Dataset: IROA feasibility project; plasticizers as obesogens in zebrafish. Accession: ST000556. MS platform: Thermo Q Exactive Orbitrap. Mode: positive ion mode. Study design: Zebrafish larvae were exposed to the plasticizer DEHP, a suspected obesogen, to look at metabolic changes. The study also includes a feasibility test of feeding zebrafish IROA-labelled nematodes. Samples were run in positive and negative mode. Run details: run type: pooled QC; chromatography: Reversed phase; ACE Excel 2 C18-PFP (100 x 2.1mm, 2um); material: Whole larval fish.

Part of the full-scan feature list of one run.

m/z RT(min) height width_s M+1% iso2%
141.006 0.61 1.4e5 3 - -
130.965 0.61 7.0e5 3 - -
82.022 0.61 4.7e5 3 - -
223.989 0.61 4.6e5 3 27 26
95.044 0.61 4.0e5 3 - -
81.014 0.61 3.9e5 3 - -
120.981 0.61 3.2e5 3 - -
133.983 0.61 2.2e5 2 - -
154.497 0.61 1.9e5 3 - -
131.481 0.61 1.7e5 1 - -
92.043 0.61 1.6e5 3 - -
136.509 0.61 1.6e5 2 - -
84.535 0.61 1.5e5 3 - -
100.529 0.61 1.4e5 2 - -
171.991 0.61 9.1e5 3 - -
91.024 0.61 6.6e5 3 - -
84.038 0.61 3.4e5 1 - -
74.032 0.61 2.4e5 1 - -
147.989 0.61 2.3e5 3 - -
177.957 0.61 1.9e5 3 - -
155.030 0.61 1.8e5 3 - -
108.536 0.61 1.6e5 3 - -
88.953 0.61 1.4e5 3 - -
216.950 0.62 1.1e6 3 14 -
239.966 0.62 9.7e5 3 18 15
218.984 0.62 6.5e5 3 - -
107.001 0.62 3.9e5 3 - -
127.003 0.62 3.7e5 3 - -
158.012 0.62 3.3e5 3 - -
88.990 0.62 3.0e5 3 - -
89.545 0.62 2.3e5 1 - -
219.984 0.62 2.1e5 3 - -
135.000 0.62 2.0e5 3 - -
265.014 0.62 1.9e5 3 - -
94.521 0.62 1.6e5 3 - -
115.495 0.62 1.4e5 3 - -
116.070 0.62 9.5e5 2 6 -
214.917 0.62 8.7e5 3 - -
257.976 0.62 5.9e5 3 - -
198.940 0.62 4.3e5 3 14 14
255.943 0.62 3.9e5 3 - -
115.086 0.62 3.1e5 2 - -
83.060 0.62 7.5e5 4 - -
232.928 0.62 5.0e5 3 - -
234.961 0.62 3.8e5 3 16 -
266.927 0.63 3.6e5 1 12 19
282.905 0.63 3.5e5 1 - -
268.960 0.63 1.6e5 1 - -
334.915 0.63 4.1e5 1 17 15
402.901 0.63 3.0e5 1 17 15
350.891 0.63 2.7e5 1 - -
284.938 0.63 2.5e5 1 - -
154.980 0.63 2.5e5 1 13 12
177.996 0.63 2.4e5 1 - -
136.969 0.63 2.0e5 1 18 19
193.974 0.63 2.0e5 2 - -
470.888 0.63 1.7e5 1 - -
318.936 0.63 1.6e5 1 - -
418.879 0.63 1.6e5 1 - -
340.930 0.63 8.9e5 2 19 13
408.920 0.63 7.9e5 2 22 17
156.042 0.63 5.7e5 2 8 9
170.957 0.63 5.5e5 1 - -
169.094 0.63 2.5e5 5 - -
134.966 0.63 1.7e5 2 - -
356.908 0.64 1.1e6 2 7 -
424.895 0.64 9.4e5 2 9 5
492.884 0.64 4.8e5 2 10 -
476.905 0.64 3.9e5 2 16 14
544.894 0.64 2.8e5 2 - -
612.882 0.64 2.5e5 1 22 17
440.870 0.64 2.0e5 2 - -
680.865 0.64 1.8e5 2 - -
118.972 0.64 1.4e5 2 - -
748.853 0.64 1.4e5 1 - -
304.896 0.64 3.9e5 2 - -
156.948 0.64 2.7e5 2 - -
372.883 0.64 1.9e5 2 - -
164.920 0.64 5.6e5 1 - -
628.860 0.64 3.2e5 2 - -
560.872 0.64 3.1e5 2 16 -
696.846 0.64 2.7e5 2 - -
300.896 0.64 2.6e5 1 - -
764.835 0.64 1.8e5 1 - -
832.816 0.64 1.5e5 1 - -
180.894 0.64 1.4e5 1 - -
770.851 0.65 1.1e6 1 - -
582.860 0.65 8.2e5 1 11 10
838.833 0.65 8.1e5 1 13 6
650.847 0.65 7.0e5 1 11 9
718.840 0.65 6.2e5 1 20 11
83.022 0.65 6.0e5 5 - -
786.827 0.65 4.7e5 1 - -
906.825 0.65 4.3e5 1 17 -
854.807 0.65 3.5e5 1 - -
105.042 0.65 2.6e5 4 - -
676.856 0.65 2.4e5 1 - -
974.815 0.65 2.2e5 1 - -
668.869 0.65 1.8e5 1 - -
608.872 0.65 1.7e5 1 - -
778.843 0.65 1.5e5 1 - -
508.856 0.65 1.5e5 2 - -
600.881 0.65 1.5e5 1 - -
744.843 0.65 1.4e5 1 12 -
313.036 0.65 1.4e5 2 - -
684.844 0.65 1.4e5 1 30 -
514.875 0.65 1.2e6 1 8 8
190.911 0.65 8.4e5 3 - -
394.873 0.65 6.8e5 1 - -
326.885 0.65 5.4e5 1 - -
462.860 0.65 4.9e5 1 - -
274.873 0.65 3.0e5 1 - -
530.845 0.65 2.2e5 1 - -
922.792 0.65 1.9e5 1 - -
598.838 0.65 1.8e5 1 - -
734.813 0.65 1.4e5 1 - -
666.820 0.65 1.4e5 1 - -
692.833 0.66 6.6e5 1 - -
624.848 0.66 5.8e5 1 - -
760.819 0.66 4.6e5 1 - -
828.806 0.66 3.1e5 1 - -
558.856 0.66 2.5e5 1 - -
776.795 0.66 2.3e5 1 - -
626.845 0.66 2.3e5 1 - -
762.817 0.66 1.7e5 1 - -
488.871 0.66 1.2e6 1 7 31
436.859 0.66 1.1e6 1 - -
556.857 0.66 7.8e5 1 - -
504.846 0.66 6.0e5 1 - -
546.830 0.66 5.5e5 1 - -
614.815 0.66 4.2e5 1 - -
438.853 0.66 4.0e5 1 - -
548.825 0.66 3.6e5 1 - -
572.834 0.66 3.5e5 1 - -
452.830 0.66 2.1e5 1 - -
750.791 0.66 2.1e5 1 - -
506.843 0.66 1.9e5 1 - -
300.883 0.66 1.3e6 1 - -
426.829 0.66 8.9e5 1 - -
412.854 0.66 8.9e5 1 - -
478.842 0.66 8.1e5 1 - -
428.826 0.66 6.6e5 1 - -
480.841 0.66 5.1e5 1 - -
302.880 0.66 4.9e5 1 - -
538.799 0.66 4.2e5 1 - -
536.800 0.66 4.1e5 1 - -
494.814 0.66 4.0e5 1 - -
496.815 0.66 3.4e5 1 - -
604.788 0.66 3.0e5 1 - -
384.846 0.66 2.9e5 1 - -
606.784 0.66 2.8e5 1 - -
562.805 0.66 2.7e5 1 - -
554.773 0.66 2.4e5 1 - -
316.858 0.66 2.3e5 1 - -
564.800 0.66 2.0e5 1 - -
442.804 0.66 1.9e5 1 - -
674.771 0.66 1.9e5 1 - -
444.799 0.66 1.9e5 1 - -
664.743 0.66 1.6e5 1 - -
386.841 0.66 1.5e5 1 - -
344.866 0.67 1.1e6 1 - -
358.841 0.67 1.1e6 1 - -
360.838 0.67 8.0e5 1 - -
177.061 0.67 8.0e5 1 - -
470.810 0.67 5.4e5 1 - -
468.816 0.67 5.1e5 1 - -
155.079 0.67 3.8e5 3 - -
486.787 0.67 3.5e5 1 - -
484.786 0.67 3.3e5 1 - -
526.772 0.67 2.6e5 1 - -
236.890 0.67 2.6e5 2 - -
596.759 0.67 2.5e5 1 - -
552.773 0.67 2.1e5 1 - -
612.731 0.67 1.8e5 1 - -
346.861 0.67 1.7e5 1 - -
594.757 0.67 1.7e5 1 - -
546.739 0.67 1.4e5 1 - -
472.807 0.67 1.4e5 1 - -
332.839 0.67 1.2e6 2 - -
334.836 0.67 1.2e6 2 - -
400.827 0.67 1.2e6 1 - -
292.852 0.67 1.1e6 2 - -
402.824 0.67 1.0e6 1 - -
191.077 0.67 8.0e5 2 - -
418.797 0.67 7.9e5 1 - -
416.801 0.67 7.7e5 2 - -
476.757 0.67 5.6e5 1 - -
460.780 0.67 5.6e5 1 - -
458.784 0.67 4.4e5 1 - -
336.832 0.67 4.0e5 2 - -
518.742 0.67 3.8e5 1 - -
528.770 0.67 3.7e5 1 - -
404.821 0.67 3.4e5 1 - -
432.775 0.67 2.9e5 2 - -
478.753 0.67 2.9e5 1 - -
434.771 0.67 2.9e5 2 - -
374.817 0.67 2.7e5 2 - -
544.744 0.67 2.6e5 1 - -
462.779 0.67 2.6e5 1 - -
376.814 0.67 2.5e5 1 - -
602.699 0.67 2.5e5 1 - -
278.875 0.67 2.4e5 2 - -
586.726 0.67 2.4e5 1 - -
542.747 0.67 1.9e5 1 - -
530.764 0.67 1.8e5 1 - -
660.658 0.67 1.6e5 1 - -
644.687 0.67 1.5e5 1 - -
604.699 0.67 1.4e5 1 - -
588.724 0.67 1.4e5 1 - -
252.865 0.67 1.4e5 2 - -
350.810 0.67 1.1e6 2 - -
150.932 0.67 1.1e6 2 - -
392.794 0.67 1.0e6 2 - -
348.812 0.67 1.0e6 2 - -
390.797 0.67 8.1e5 2 - -
210.887 0.67 8.0e5 2 - -
450.754 0.67 5.8e5 2 - -
394.791 0.67 4.8e5 2 - -
193.034 0.67 4.8e5 1 - -
474.759 0.67 3.4e5 2 - -
534.713 0.67 2.9e5 2 - -
592.672 0.67 2.6e5 2 - -
520.737 0.67 2.3e5 1 - -
576.698 0.67 2.1e5 1 - -
516.743 0.67 2.1e5 1 - -
532.718 0.67 2.1e5 2 - -
536.712 0.67 2.0e5 2 - -
550.690 0.67 1.5e5 2 - -
578.694 0.67 1.5e5 1 - -
209.009 0.67 1.4e5 1 - -
324.808 0.68 1.3e6 2 - -
408.767 0.68 1.0e6 2 - -
268.847 0.68 8.4e5 2 - -
406.772 0.68 7.9e5 2 - -
164.909 0.68 7.7e5 2 - -
124.922 0.68 6.5e5 3 - -
380.769 0.68 6.2e5 2 - -
466.729 0.68 6.1e5 2 - -
410.766 0.68 5.7e5 2 - -
452.750 0.68 3.1e5 2 - -
508.710 0.68 2.9e5 2 - -
510.707 0.68 2.5e5 2 - -
584.640 0.68 2.5e5 2 - -
594.670 0.68 2.2e5 2 - -
480.704 0.68 2.0e5 2 - -
522.687 0.68 1.9e5 2 - -
506.713 0.68 1.9e5 2 - -
608.644 0.68 1.8e5 2 - -
470.722 0.68 1.7e5 2 - -
650.634 0.68 1.6e5 1 - -
412.761 0.68 1.5e5 2 - -
652.630 0.68 1.4e5 2 - -
590.672 0.68 1.4e5 1 - -
338.785 0.68 1.0e6 2 - -
322.810 0.68 1.0e6 2 - -
200.859 0.68 9.1e5 2 - -
298.798 0.68 8.9e5 2 - -
284.819 0.68 8.1e5 2 - -
382.767 0.68 8.1e5 2 - -
400.735 0.68 7.4e5 2 - -
142.900 0.68 7.2e5 2 - -
342.779 0.68 7.0e5 2 - -
356.755 0.68 6.8e5 2 - -
396.744 0.68 6.3e5 2 - -
456.698 0.68 6.2e5 2 - -
326.804 0.68 6.1e5 2 - -
458.695 0.68 5.4e5 2 - -
384.764 0.68 5.3e5 2 - -
424.741 0.68 5.0e5 2 - -
440.722 0.68 4.9e5 2 - -
468.724 0.68 4.4e5 2 - -
364.788 0.68 4.2e5 2 - -
442.721 0.68 4.0e5 2 - -
358.751 0.68 3.8e5 2 - -
464.731 0.68 3.5e5 2 - -
225.064 0.68 3.5e5 2 - -
524.687 0.68 3.5e5 2 - -
448.755 0.68 3.4e5 2 - -
422.743 0.68 3.2e5 2 - -
308.826 0.68 3.2e5 2 - -
516.654 0.68 3.2e5 2 - -
514.655 0.68 3.0e5 2 - -
526.683 0.68 3.0e5 2 - -
438.727 0.68 2.7e5 2 - -
582.644 0.68 2.7e5 1 - -
426.741 0.68 2.6e5 2 - -
402.733 0.68 2.5e5 2 - -
498.680 0.68 2.5e5 2 - -
181.961 0.68 2.4e5 2 - -
540.661 0.68 2.3e5 2 - -
484.700 0.68 2.3e5 2 - -
500.677 0.68 2.2e5 2 - -
600.614 0.68 2.1e5 1 - -
530.631 0.68 2.1e5 1 - -
344.775 0.68 2.1e5 2 - -
566.670 0.68 2.0e5 2 - -
542.658 0.68 1.9e5 1 - -
492.728 0.68 1.8e5 2 - -
418.708 0.68 1.8e5 2 - -
572.613 0.68 1.8e5 2 - -
386.760 0.68 1.7e5 2 - -
558.637 0.68 1.7e5 2 - -
568.664 0.68 1.7e5 2 - -
556.639 0.68 1.7e5 1 - -
444.719 0.68 1.7e5 2 - -
496.684 0.68 1.6e5 2 - -
642.597 0.68 1.6e5 2 - -
286.817 0.68 1.5e5 2 - -
512.661 0.68 1.5e5 2 - -
626.622 0.68 1.4e5 1 - -
616.591 0.68 1.4e5 1 - -
398.741 0.69 1.1e6 2 - -
296.799 0.69 8.7e5 2 - -
230.810 0.69 7.9e5 2 - -
414.714 0.69 6.3e5 2 - -
100.917 0.69 6.3e5 2 - -
416.712 0.69 4.9e5 2 - -
242.836 0.69 4.9e5 2 - -
366.785 0.69 4.5e5 2 - -
354.757 0.69 4.3e5 2 - -
306.828 0.69 4.1e5 2 - -
472.671 0.69 4.0e5 2 - -
412.715 0.69 3.8e5 2 - -
300.794 0.69 3.8e5 2 - -
454.701 0.69 3.7e5 2 - -
151.951 0.69 3.5e5 1 - -
482.702 0.69 3.5e5 2 - -
474.671 0.69 3.5e5 2 - -
158.874 0.69 3.2e5 2 - -
166.906 0.69 2.9e5 2 - -
460.691 0.69 2.7e5 2 - -
574.614 0.69 2.2e5 2 - -
598.616 0.69 1.8e5 2 - -
470.675 0.69 1.7e5 1 - -
476.668 0.69 1.6e5 1 - -
588.588 0.69 1.6e5 1 - -
590.586 0.69 1.6e5 1 - -
518.653 0.69 1.4e5 1 - -
576.610 0.69 1.4e5 1 - -
640.599 0.69 1.4e5 1 - -
328.801 0.69 1.3e5 2 - -
172.851 0.69 1.3e6 2 - -
231.988 0.69 1.3e6 1 - -
228.812 0.69 7.0e5 2 - -
135.977 0.69 4.9e5 2 - -
192.999 0.69 3.8e5 2 - -
174.849 0.69 3.7e5 2 - -
284.000 0.69 3.1e5 1 - -
233.986 0.69 2.1e5 1 - -
532.626 0.69 2.1e5 2 - -
351.987 0.69 1.9e5 1 - -
180.883 0.69 1.8e5 2 - -
299.975 0.69 1.7e5 1 - -
208.972 0.69 1.6e5 1 - -
235.057 0.69 9.5e5 1 - -
120.003 0.69 8.1e5 2 - -
79.990 0.69 5.5e5 3 - -
201.934 0.69 4.5e5 2 - -
246.784 0.69 2.7e5 2 - -
244.786 0.69 2.5e5 2 - -
268.027 0.69 1.9e5 1 - -
218.042 0.69 1.7e5 1 - -
186.828 0.69 1.5e5 2 - -
197.100 0.70 1.1e6 1 - -
213.074 0.70 7.3e5 1 - -
165.987 0.70 4.5e5 2 - -
302.746 0.70 2.6e5 2 - -
288.767 0.70 1.4e6 2 - -
286.771 0.70 1.1e6 2 - -
290.765 0.70 8.5e5 2 - -
348.723 0.70 4.3e5 2 - -
304.741 0.70 4.0e5 2 - -
276.789 0.70 3.8e5 2 - -
344.730 0.70 3.6e5 2 - -
334.746 0.70 3.2e5 2 - -
490.647 0.70 2.5e5 2 - -
306.739 0.70 2.4e5 2 - -
292.762 0.70 2.2e5 2 - -
362.700 0.70 2.1e5 2 - -
478.619 0.70 1.8e5 1 - -
364.698 0.70 1.7e5 2 - -
548.606 0.70 1.5e5 2 - -
273.972 0.70 1.5e5 1 - -
330.753 0.70 1.2e6 2 - -
388.710 0.70 1.1e6 2 - -
314.779 0.70 1.1e6 2 - -
76.039 0.70 1.0e6 1 - -
390.709 0.70 9.9e5 1 - -
128.032 0.70 9.8e5 1 - -
171.016 0.70 8.7e5 1 - -
332.748 0.70 8.4e5 2 - -
404.685 0.70 7.9e5 2 - -
328.755 0.70 7.9e5 2 - -
372.737 0.70 7.9e5 2 - -
448.667 0.70 7.9e5 1 - -
446.670 0.70 7.7e5 1 - -
406.682 0.70 7.3e5 2 - -
316.776 0.70 7.0e5 2 - -
312.782 0.70 6.4e5 1 - -
386.714 0.70 6.4e5 1 - -
